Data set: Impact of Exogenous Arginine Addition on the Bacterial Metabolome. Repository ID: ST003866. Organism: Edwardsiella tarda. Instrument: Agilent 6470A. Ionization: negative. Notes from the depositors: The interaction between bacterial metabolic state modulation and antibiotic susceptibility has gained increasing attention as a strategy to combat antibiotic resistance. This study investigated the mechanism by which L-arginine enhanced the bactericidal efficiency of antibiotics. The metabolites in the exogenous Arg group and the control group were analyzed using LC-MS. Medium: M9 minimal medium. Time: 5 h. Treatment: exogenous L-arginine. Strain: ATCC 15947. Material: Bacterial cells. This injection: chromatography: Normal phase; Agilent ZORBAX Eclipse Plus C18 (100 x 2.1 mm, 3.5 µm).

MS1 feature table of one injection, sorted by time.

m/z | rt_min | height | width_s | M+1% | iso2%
303.861 | 0.26 | 4.6e5 | 8 | - | -
304.914 | 0.26 | 4.0e5 | 3 | - | -
267.072 | 0.27 | 1.3e6 | 19 | - | -
291.883 | 0.27 | 1.2e6 | 8 | - | -
393.785 | 0.27 | 9.2e5 | 7 | - | -
513.807 | 0.27 | 8.7e5 | 7 | - | -
176.923 | 0.27 | 8.6e5 | 7 | - | -
208.934 | 0.27 | 7.1e5 | 7 | - | -
390.866 | 0.27 | 7.0e5 | 5 | - | -
257.912 | 0.27 | 6.0e5 | 5 | - | -
353.883 | 0.27 | 5.9e5 | 8 | - | -
454.830 | 0.27 | 5.9e5 | 8 | - | -
380.815 | 0.27 | 5.7e5 | 8 | - | -
452.836 | 0.27 | 5.2e5 | 8 | - | -
483.833 | 0.27 | 4.7e5 | 7 | - | -
252.080 | 0.27 | 4.5e5 | 16 | - | -
350.885 | 0.27 | 4.5e5 | 8 | - | -
469.156 | 0.28 | 8.8e5 | 19 | - | -
239.077 | 0.29 | 7.0e5 | 20 | - | -
135.044 | 0.31 | 4.0e5 | 15 | - | -
173.081 | 0.33 | 3.9e5 | 15 | - | -
156.042 | 0.37 | 1.9e6 | 17 | - | -
155.106 | 0.37 | 7.1e5 | 15 | - | -
201.076 | 0.37 | 6.6e5 | 15 | - | -
169.086 | 0.37 | 4.8e5 | 15 | - | -
140.006 | 0.37 | 4.3e5 | 15 | - | -
229.035 | 0.37 | 4.3e5 | 15 | - | -
112.015 | 0.38 | 3.4e6 | 16 | 7 | -
154.026 | 0.38 | 1.2e6 | 15 | - | -
188.032 | 0.38 | 6.9e5 | 15 | - | -
174.048 | 0.38 | 5.1e5 | 15 | - | -
220.146 | 0.39 | 2.0e6 | 17 | - | -
186.052 | 0.39 | 1.2e6 | 15 | - | -
238.069 | 0.39 | 1.1e6 | 14 | - | -
155.070 | 0.39 | 5.4e5 | 15 | - | -
172.037 | 0.40 | 1.4e6 | 15 | - | -
158.021 | 0.40 | 1.1e6 | 15 | - | -
124.987 | 0.40 | 7.4e5 | 15 | - | -
160.036 | 0.40 | 6.7e5 | 15 | - | -
111.044 | 0.40 | 6.6e5 | 15 | - | -
174.052 | 0.40 | 6.2e5 | 15 | - | -
125.995 | 0.41 | 2.7e6 | 9 | - | -
124.015 | 0.41 | 1.9e6 | 16 | 7 | -
185.008 | 0.41 | 1.2e6 | 15 | - | -
199.024 | 0.41 | 8.6e5 | 32 | - | -
146.024 | 0.41 | 6.0e5 | 25 | - | -
252.085 | 0.41 | 5.7e5 | 13 | - | -
187.024 | 0.42 | 3.1e6 | 32 | 7 | -
145.049 | 0.42 | 2.9e6 | 16 | - | -
175.024 | 0.42 | 1.4e6 | 16 | - | -
128.010 | 0.42 | 1.1e6 | 15 | - | -
255.232 | 0.42 | 9.0e5 | 15 | - | -
110.000 | 0.42 | 7.8e5 | 15 | 13 | -
115.075 | 0.42 | 7.7e5 | 15 | - | -
100.987 | 0.42 | 6.2e5 | 15 | - | -
158.016 | 0.42 | 6.1e5 | 15 | - | -
103.002 | 0.42 | 4.6e5 | 15 | - | -
143.106 | 0.42 | 4.6e5 | 15 | - | -
140.982 | 0.42 | 4.5e5 | 15 | - | -
112.050 | 0.42 | 4.4e5 | 15 | - | -
185.081 | 0.42 | 3.9e5 | 15 | - | -
144.005 | 0.43 | 1.2e6 | 15 | - | -
203.019 | 0.43 | 6.8e5 | 31 | - | -
215.019 | 0.43 | 5.3e5 | 15 | - | -
153.054 | 0.43 | 4.5e5 | 15 | - | -
198.040 | 0.43 | 4.1e5 | 16 | - | -
124.039 | 0.43 | 7.1e5 | 15 | - | -
149.044 | 0.43 | 5.1e5 | 15 | - | -
125.995 | 0.44 | 2.8e6 | 6 | 7 | -
145.013 | 0.44 | 2.3e6 | 16 | - | -
154.997 | 0.44 | 1.4e6 | 16 | - | -
173.008 | 0.44 | 9.8e5 | 15 | - | -
129.091 | 0.44 | 8.2e5 | 15 | - | -
126.055 | 0.45 | 6.6e5 | 15 | - | -
113.059 | 0.45 | 6.4e5 | 15 | - | -
114.055 | 0.45 | 6.3e5 | 15 | - | -
127.075 | 0.45 | 6.1e5 | 15 | - | -
139.026 | 0.45 | 3.8e5 | 15 | - | -
142.997 | 0.46 | 1.2e6 | 15 | - | -
157.122 | 0.46 | 4.9e5 | 14 | - | -
138.018 | 0.46 | 2.2e6 | 16 | - | -
174.016 | 0.46 | 5.8e5 | 15 | - | -
141.091 | 0.46 | 5.1e5 | 15 | - | -
158.057 | 0.46 | 4.7e5 | 15 | - | -
142.013 | 0.46 | 4.4e5 | 15 | - | -
130.026 | 0.47 | 1.3e6 | 15 | - | -
125.059 | 0.47 | 4.5e5 | 15 | - | -
108.020 | 0.48 | 1.8e6 | 16 | - | -
212.074 | 0.48 | 4.6e5 | 14 | - | -
130.997 | 0.49 | 6.9e5 | 15 | - | -
223.028 | 0.50 | 3.9e5 | 12 | - | -
112.003 | 0.52 | 7.1e5 | 30 | - | -
114.031 | 0.52 | 4.3e5 | 15 | - | -
145.962 | 0.52 | 8.2e5 | 10 | - | -
227.201 | 0.52 | 6.7e5 | 15 | - | -
146.021 | 0.52 | 5.2e5 | 13 | - | -
126.963 | 0.53 | 5.9e5 | 12 | - | -
236.141 | 0.53 | 4.0e5 | 15 | - | -
626.649 | 0.56 | 3.1e6 | 1 | 27 | 19
628.720 | 0.56 | 2.6e6 | 1 | 27 | 40
